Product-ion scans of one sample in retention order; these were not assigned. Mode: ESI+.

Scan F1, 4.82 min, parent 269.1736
{"peakList": [[151.004, 27], [160.053, 29], [169.157, 26], [177.009, 48], [179.120, 25], [209.078, 29], [216.103, 30], [222.777, 29], [223.129, 100], [224.107, 27], [248.947, 27], [249.149, 26], [267.160, 77], [267.204, 31]]}

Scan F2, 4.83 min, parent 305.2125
{"peakList": [[98.986, 52], [107.964, 73], [122.090, 63], [153.090, 100], [177.088, 65], [181.123, 65], [198.973, 56], [205.117, 73], [212.935, 61], [233.186, 72], [246.112, 37], [283.269, 89], [290.092, 45], [303.195, 41]]}

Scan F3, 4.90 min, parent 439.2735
{"peakList": [[90.991, 83], [171.031, 81], [171.099, 100], [181.110, 94], [193.058, 80], [205.046, 81], [232.132, 89], [319.109, 96], [363.995, 98], [381.181, 93], [397.052, 94], [401.203, 94], [405.251, 94], [420.251, 81]]}

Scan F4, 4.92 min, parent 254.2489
{"peakList": [[78.900, 19], [85.006, 21], [107.102, 21], [107.919, 17], [153.095, 16], [153.127, 14], [163.070, 17], [181.048, 18], [195.135, 21], [214.109, 17], [226.248, 16], [233.091, 22], [236.235, 16], [254.248, 100]]}

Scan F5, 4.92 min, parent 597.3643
{"peakList": [[147.042, 60], [193.122, 56], [212.128, 65], [232.120, 70], [235.794, 65], [243.119, 74], [279.155, 69], [461.260, 61], [559.360, 58], [560.523, 100], [580.804, 60], [590.170, 83], [595.345, 91], [597.357, 84]]}

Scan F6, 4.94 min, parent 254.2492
{"peakList": [[97.061, 36], [106.070, 37], [109.100, 44], [139.113, 35], [163.073, 34], [192.072, 34], [196.109, 37], [211.167, 41], [219.206, 41], [236.250, 38], [252.159, 37], [252.197, 38], [252.272, 43], [254.248, 100]]}

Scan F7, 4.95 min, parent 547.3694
{"peakList": [[169.085, 86], [203.104, 96], [218.956, 86], [295.893, 86], [335.193, 94], [347.139, 94], [361.210, 98], [373.172, 84], [402.311, 94], [405.167, 100], [441.164, 84], [511.287, 88], [540.590, 86], [545.295, 86]]}

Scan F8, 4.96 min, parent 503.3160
{"peakList": [[123.084, 72], [163.073, 72], [210.130, 83], [221.155, 73], [231.069, 67], [284.254, 63], [336.309, 76], [342.722, 73], [411.061, 63], [415.142, 69], [441.085, 68], [445.254, 80], [501.286, 100], [501.320, 63]]}

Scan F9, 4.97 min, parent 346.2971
{"peakList": [[115.003, 15], [124.095, 17], [143.030, 16], [174.016, 18], [211.835, 19], [227.199, 50], [267.084, 17], [287.839, 13], [300.136, 16], [307.131, 15], [307.183, 12], [318.134, 16], [344.319, 17], [346.293, 100]]}

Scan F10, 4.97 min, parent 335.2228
{"peakList": [[102.051, 17], [114.847, 18], [138.071, 16], [184.949, 17], [254.115, 20], [257.202, 17], [290.167, 20], [296.143, 18], [298.271, 17], [301.203, 18], [306.131, 20], [316.278, 18], [318.304, 22], [335.218, 100]]}

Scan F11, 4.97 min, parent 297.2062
{"peakList": [[123.121, 59], [135.078, 68], [158.962, 67], [162.139, 100], [183.137, 67], [195.121, 57], [214.095, 48], [227.093, 49], [239.236, 49], [253.212, 56], [258.247, 64], [271.267, 68], [280.236, 53], [297.208, 59]]}

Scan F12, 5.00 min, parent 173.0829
{"peakList": [[112.045, 75], [115.039, 100], [125.132, 86], [129.113, 64], [129.978, 93], [130.012, 83], [151.957, 90], [171.065, 71], [171.140, 75]]}

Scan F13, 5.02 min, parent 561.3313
{"peakList": [[137.060, 51], [189.102, 49], [213.122, 52], [231.127, 58], [304.289, 84], [305.289, 54], [334.155, 49], [342.074, 52], [373.228, 57], [387.231, 73], [401.219, 100], [544.326, 81], [559.328, 61], [559.365, 55]]}

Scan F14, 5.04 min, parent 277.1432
{"peakList": [[98.994, 79], [101.060, 80], [121.102, 80], [135.117, 100], [168.141, 84], [179.112, 73], [215.177, 87], [218.153, 73], [221.114, 70], [230.075, 71], [233.085, 71], [234.144, 79], [236.167, 70], [259.207, 80]]}

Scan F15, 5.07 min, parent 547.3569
{"peakList": [[148.096, 55], [195.024, 41], [203.099, 39], [249.157, 39], [277.142, 47], [300.992, 41], [361.206, 41], [369.108, 40], [385.248, 51], [417.233, 57], [484.222, 40], [533.722, 41], [545.346, 59], [547.354, 100]]}

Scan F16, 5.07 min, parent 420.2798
{"peakList": [[111.080, 76], [119.085, 79], [151.073, 67], [168.984, 69], [175.144, 76], [180.051, 98], [187.099, 74], [240.098, 66], [251.117, 100], [358.152, 76], [391.303, 71], [417.216, 90], [417.251, 69], [418.222, 69]]}

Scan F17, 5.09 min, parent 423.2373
{"peakList": [[123.968, 31], [133.089, 28], [202.093, 32], [263.140, 35], [338.381, 30], [359.336, 30], [363.729, 28], [365.983, 30], [381.114, 29], [397.202, 42], [403.226, 29], [405.238, 35], [421.227, 48], [423.231, 100]]}

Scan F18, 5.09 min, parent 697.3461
{"peakList": [[182.051, 41], [189.086, 44], [243.154, 43], [349.200, 46], [434.891, 45], [460.738, 44], [584.209, 44], [621.398, 53], [651.267, 41], [677.193, 48], [677.364, 45], [694.738, 59], [695.406, 55], [697.342, 100]]}

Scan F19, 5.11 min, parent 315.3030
{"peakList": [[109.100, 22], [123.114, 21], [134.966, 21], [169.159, 20], [195.093, 22], [223.053, 20], [227.066, 26], [241.176, 21], [245.219, 23], [254.248, 100], [255.254, 41], [280.272, 21], [299.197, 22], [315.299, 76]]}

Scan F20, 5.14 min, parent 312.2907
{"peakList": [[89.906, 45], [145.094, 42], [149.054, 48], [221.029, 43], [227.056, 42], [254.246, 100], [263.105, 45], [267.149, 50], [267.237, 50], [276.265, 43], [294.272, 51], [295.202, 50], [310.208, 53], [312.286, 58]]}

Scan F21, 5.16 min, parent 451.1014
{"peakList": [[209.150, 60], [239.054, 59], [254.169, 57], [275.135, 71], [295.124, 56], [333.163, 56], [373.311, 56], [393.143, 67], [396.231, 56], [403.910, 60], [423.107, 59], [449.210, 80], [449.253, 100], [451.102, 95]]}

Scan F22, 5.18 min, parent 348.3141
{"peakList": [[147.117, 18], [164.122, 20], [177.017, 14], [188.135, 20], [218.176, 17], [227.057, 15], [228.978, 17], [257.141, 17], [279.217, 14], [281.984, 14], [313.670, 16], [346.305, 15], [346.342, 17], [348.313, 100]]}

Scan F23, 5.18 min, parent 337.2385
{"peakList": [[87.029, 33], [143.018, 30], [189.138, 33], [198.993, 29], [211.028, 23], [211.152, 30], [223.089, 31], [229.258, 22], [277.162, 24], [294.205, 31], [303.268, 29], [304.163, 24], [335.182, 48], [335.220, 100]]}

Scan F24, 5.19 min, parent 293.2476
{"peakList": [[102.090, 57], [114.098, 34], [143.102, 34], [160.133, 100], [161.130, 64], [179.075, 36], [187.006, 34], [187.150, 38], [207.137, 38], [227.964, 34], [236.008, 34], [262.060, 48], [291.193, 36], [291.199, 39]]}

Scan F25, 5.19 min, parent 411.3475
{"peakList": [[151.002, 86], [165.125, 69], [225.088, 100], [225.181, 98], [238.073, 90], [299.082, 73], [350.063, 80], [351.935, 90], [358.182, 84], [378.013, 96], [390.276, 96], [397.210, 82], [402.723, 90], [409.259, 78]]}

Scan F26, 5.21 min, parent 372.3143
{"peakList": [[200.104, 79], [203.119, 69], [236.850, 66], [245.139, 69], [248.114, 76], [281.063, 67], [281.263, 66], [282.994, 61], [294.079, 72], [310.208, 70], [341.107, 72], [353.082, 73], [370.282, 90], [370.304, 100]]}

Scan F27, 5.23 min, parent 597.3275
{"peakList": [[103.053, 20], [121.102, 27], [224.110, 20], [241.108, 26], [307.156, 21], [363.204, 28], [420.259, 26], [463.213, 20], [539.319, 23], [580.220, 22], [581.299, 20], [591.826, 36], [595.260, 38], [595.338, 100]]}

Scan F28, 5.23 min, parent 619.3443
{"peakList": [[151.820, 56], [236.866, 51], [279.138, 52], [342.108, 51], [351.219, 54], [364.204, 55], [365.151, 55], [379.206, 69], [415.232, 100], [429.258, 60], [554.271, 51], [561.316, 55], [604.823, 64], [619.352, 58]]}

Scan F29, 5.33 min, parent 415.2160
{"peakList": [[102.047, 20], [107.048, 27], [119.085, 100], [120.090, 23], [162.058, 21], [225.067, 22], [227.126, 24], [289.103, 19], [305.208, 18], [324.157, 18], [357.162, 19], [397.244, 20], [413.209, 20], [413.247, 33]]}

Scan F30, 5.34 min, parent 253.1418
{"peakList": [[91.055, 41], [135.080, 32], [147.115, 25], [163.144, 25], [167.930, 27], [170.007, 31], [170.794, 4], [194.993, 25], [195.138, 15], [213.088, 28], [250.789, 20], [251.205, 21], [253.140, 100]]}

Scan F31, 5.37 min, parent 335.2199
{"peakList": [[121.061, 17], [124.006, 18], [161.092, 20], [178.083, 30], [202.110, 20], [205.157, 20], [226.030, 23], [244.997, 20], [274.014, 18], [292.201, 19], [310.117, 21], [316.015, 22], [333.199, 20], [335.217, 100]]}

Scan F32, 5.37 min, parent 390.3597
{"peakList": [[110.069, 11], [119.048, 13], [167.026, 9], [260.047, 11], [273.185, 10], [288.917, 10], [301.092, 13], [313.131, 12], [329.172, 10], [333.137, 12], [355.131, 10], [372.204, 11], [388.309, 10], [390.357, 100]]}

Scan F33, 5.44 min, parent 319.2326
{"peakList": [[117.059, 47], [125.056, 37], [135.117, 42], [211.818, 45], [229.029, 40], [241.083, 41], [281.259, 37], [282.248, 43], [300.812, 40], [301.221, 100], [302.250, 55], [317.180, 38], [317.337, 88], [319.228, 50]]}

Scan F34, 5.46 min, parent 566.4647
{"peakList": [[163.053, 50], [191.967, 50], [211.135, 51], [259.089, 45], [268.289, 49], [278.224, 43], [282.168, 62], [295.172, 47], [348.015, 45], [368.218, 43], [500.130, 46], [523.486, 46], [563.718, 49], [566.462, 100]]}

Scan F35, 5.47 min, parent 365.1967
{"peakList": [[237.230, 29], [244.999, 31], [249.153, 31], [278.705, 35], [281.173, 31], [297.189, 28], [322.018, 35], [328.158, 28], [334.716, 29], [362.332, 42], [363.050, 29], [363.248, 38], [363.336, 30], [365.193, 100]]}

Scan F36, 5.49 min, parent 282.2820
{"peakList": [[110.100, 86], [149.130, 100], [164.939, 94], [181.997, 92], [196.095, 88], [210.101, 88], [211.077, 76], [242.110, 90], [242.950, 78], [256.118, 74], [264.255, 88], [265.159, 100], [267.156, 96], [280.122, 78]]}

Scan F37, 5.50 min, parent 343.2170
{"peakList": [[121.109, 59], [141.076, 62], [149.096, 65], [209.121, 61], [263.228, 50], [299.159, 72], [300.163, 59], [306.294, 51], [324.283, 49], [325.202, 100], [325.233, 59], [327.704, 59], [341.213, 49], [341.270, 78]]}

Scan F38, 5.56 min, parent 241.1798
{"peakList": [[97.065, 54], [113.062, 61], [115.050, 65], [123.026, 63], [123.114, 61], [126.089, 63], [133.103, 72], [155.997, 65], [183.088, 59], [187.112, 69], [191.069, 54], [198.112, 65], [205.120, 58], [223.161, 100]]}

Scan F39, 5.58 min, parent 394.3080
{"peakList": [[119.087, 40], [157.083, 27], [278.180, 31], [287.201, 35], [311.131, 30], [327.196, 27], [337.110, 32], [339.092, 27], [347.217, 25], [374.211, 37], [375.224, 25], [377.266, 25], [392.275, 25], [394.306, 100]]}

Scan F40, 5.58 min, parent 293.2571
{"peakList": [[96.081, 8], [102.093, 13], [109.107, 12], [115.090, 10], [124.950, 9], [142.125, 11], [149.059, 9], [160.132, 100], [161.131, 14], [205.112, 8], [272.162, 8], [273.155, 10], [273.209, 10], [291.205, 8]]}

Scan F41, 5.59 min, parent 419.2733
{"peakList": [[144.106, 41], [194.046, 38], [224.948, 39], [248.211, 42], [261.146, 38], [282.148, 42], [355.108, 40], [359.181, 41], [359.215, 39], [378.133, 36], [387.117, 52], [400.250, 41], [414.177, 37], [419.277, 100]]}

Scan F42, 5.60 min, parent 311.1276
{"peakList": [[117.052, 15], [137.100, 18], [142.941, 30], [146.076, 16], [159.112, 15], [173.088, 16], [204.104, 16], [223.051, 15], [234.138, 15], [255.093, 15], [296.292, 21], [309.147, 24], [309.206, 19], [311.126, 100]]}

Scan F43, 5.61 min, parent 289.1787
{"peakList": [[137.158, 26], [154.042, 25], [161.061, 22], [205.123, 26], [223.092, 16], [226.811, 28], [249.153, 16], [250.987, 21], [257.113, 7], [273.188, 12], [273.220, 23], [287.087, 16], [287.306, 16], [289.175, 100]]}

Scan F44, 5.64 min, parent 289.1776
{"peakList": [[146.117, 55], [149.086, 36], [156.964, 52], [161.094, 70], [172.097, 75], [193.086, 48], [205.194, 51], [207.972, 48], [235.749, 49], [247.303, 44], [252.269, 36], [273.211, 48], [274.222, 49], [289.179, 100]]}

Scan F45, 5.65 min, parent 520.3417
{"peakList": [[175.034, 31], [179.176, 57], [184.072, 100], [186.088, 37], [225.193, 32], [250.143, 30], [253.041, 31], [256.953, 33], [337.272, 33], [368.944, 33], [396.203, 35], [447.170, 54], [517.273, 35], [520.340, 66]]}

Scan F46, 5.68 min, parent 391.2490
{"peakList": [[95.087, 61], [160.996, 62], [207.140, 55], [227.129, 54], [239.051, 61], [259.941, 59], [298.160, 83], [313.300, 57], [314.177, 80], [347.981, 61], [364.196, 57], [373.287, 78], [389.195, 59], [391.247, 100]]}

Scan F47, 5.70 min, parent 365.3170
{"peakList": [[121.067, 12], [209.117, 17], [215.069, 11], [220.907, 13], [234.193, 13], [249.187, 12], [263.189, 13], [263.247, 14], [272.251, 12], [277.272, 12], [297.199, 12], [321.201, 16], [363.215, 17], [365.315, 100]]}

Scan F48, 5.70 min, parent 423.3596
{"peakList": [[186.139, 31], [199.119, 41], [213.068, 30], [237.172, 32], [320.291, 100], [321.301, 61], [343.131, 26], [357.264, 30], [371.157, 26], [376.814, 32], [377.177, 29], [380.159, 26], [421.279, 28], [423.366, 44]]}

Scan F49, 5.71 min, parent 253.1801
{"peakList": [[119.081, 75], [142.153, 76], [153.961, 73], [161.129, 93], [175.149, 91], [181.053, 71], [190.797, 100], [191.182, 89], [194.085, 78], [195.113, 89], [213.097, 71], [219.183, 84], [235.202, 80], [251.125, 75]]}

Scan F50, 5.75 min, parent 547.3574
{"peakList": [[115.965, 31], [247.124, 29], [256.169, 28], [267.152, 47], [329.244, 37], [351.189, 28], [372.239, 27], [425.115, 31], [477.571, 30], [488.212, 28], [500.735, 28], [537.309, 32], [545.766, 28], [547.354, 100]]}

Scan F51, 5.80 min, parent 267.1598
{"peakList": [[111.078, 49], [137.095, 55], [153.134, 33], [160.128, 38], [195.104, 32], [202.093, 56], [205.114, 47], [209.078, 100], [221.194, 72], [228.833, 46], [248.082, 34], [251.200, 90], [265.107, 44], [265.145, 89]]}

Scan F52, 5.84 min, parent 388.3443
{"peakList": [[97.977, 10], [102.071, 13], [133.094, 9], [216.106, 10], [227.081, 9], [238.218, 8], [269.246, 29], [270.248, 12], [271.156, 10], [271.264, 9], [317.364, 8], [386.143, 9], [386.320, 24], [388.342, 100]]}

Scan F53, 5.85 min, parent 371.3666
{"peakList": [[195.010, 19], [207.138, 19], [210.194, 21], [213.057, 15], [252.080, 20], [255.224, 18], [268.270, 18], [282.279, 100], [283.281, 16], [352.365, 20], [368.719, 19], [369.155, 17], [369.216, 17], [369.273, 31]]}

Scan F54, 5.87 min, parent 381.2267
{"peakList": [[147.090, 8], [199.153, 5], [209.116, 7], [213.092, 6], [225.079, 5], [265.139, 7], [282.279, 7], [289.152, 7], [315.011, 7], [325.144, 7], [378.338, 6], [379.241, 14], [379.338, 11], [381.221, 100]]}

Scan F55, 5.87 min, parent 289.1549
{"peakList": [[91.012, 33], [124.115, 49], [144.113, 44], [154.982, 29], [178.162, 31], [198.000, 42], [206.033, 32], [233.084, 58], [246.159, 33], [249.244, 43], [253.190, 31], [273.218, 56], [287.066, 85], [289.155, 100]]}

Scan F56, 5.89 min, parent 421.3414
{"peakList": [[120.086, 12], [139.111, 10], [195.112, 9], [200.146, 13], [318.278, 9], [327.181, 13], [339.158, 10], [367.153, 14], [377.208, 8], [389.981, 10], [419.194, 11], [419.261, 8], [419.278, 10], [421.338, 100]]}

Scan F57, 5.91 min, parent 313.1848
{"peakList": [[105.070, 72], [106.048, 62], [106.072, 68], [117.065, 74], [121.100, 67], [123.119, 65], [143.106, 55], [159.012, 65], [167.105, 55], [181.032, 67], [217.163, 57], [277.209, 64], [293.205, 62], [296.290, 100]]}

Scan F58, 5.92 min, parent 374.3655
{"peakList": [[131.001, 7], [168.123, 7], [212.923, 7], [306.131, 7], [312.324, 10], [316.093, 7], [333.315, 7], [335.102, 8], [335.166, 13], [336.159, 7], [356.347, 7], [372.167, 10], [372.212, 7], [374.363, 100]]}

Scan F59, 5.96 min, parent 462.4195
{"peakList": [[143.106, 6], [176.121, 6], [199.142, 7], [202.781, 6], [237.230, 6], [248.121, 7], [268.295, 6], [356.350, 6], [358.156, 7], [378.114, 7], [400.378, 12], [424.182, 7], [459.344, 7], [462.416, 100]]}

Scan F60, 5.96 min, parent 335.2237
{"peakList": [[222.980, 26], [246.150, 26], [253.217, 61], [254.217, 30], [293.093, 25], [300.154, 10], [303.057, 35], [308.011, 25], [319.076, 26], [319.225, 30], [333.138, 26], [335.220, 100]]}

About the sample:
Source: Homo sapiens
MS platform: maXis
Sample: material: skin swab; clinical group: healthy; method: electrospray ionization (positive), C18 reverse phase, maXis Impact; extract: ethanol-water (1:1)
Title: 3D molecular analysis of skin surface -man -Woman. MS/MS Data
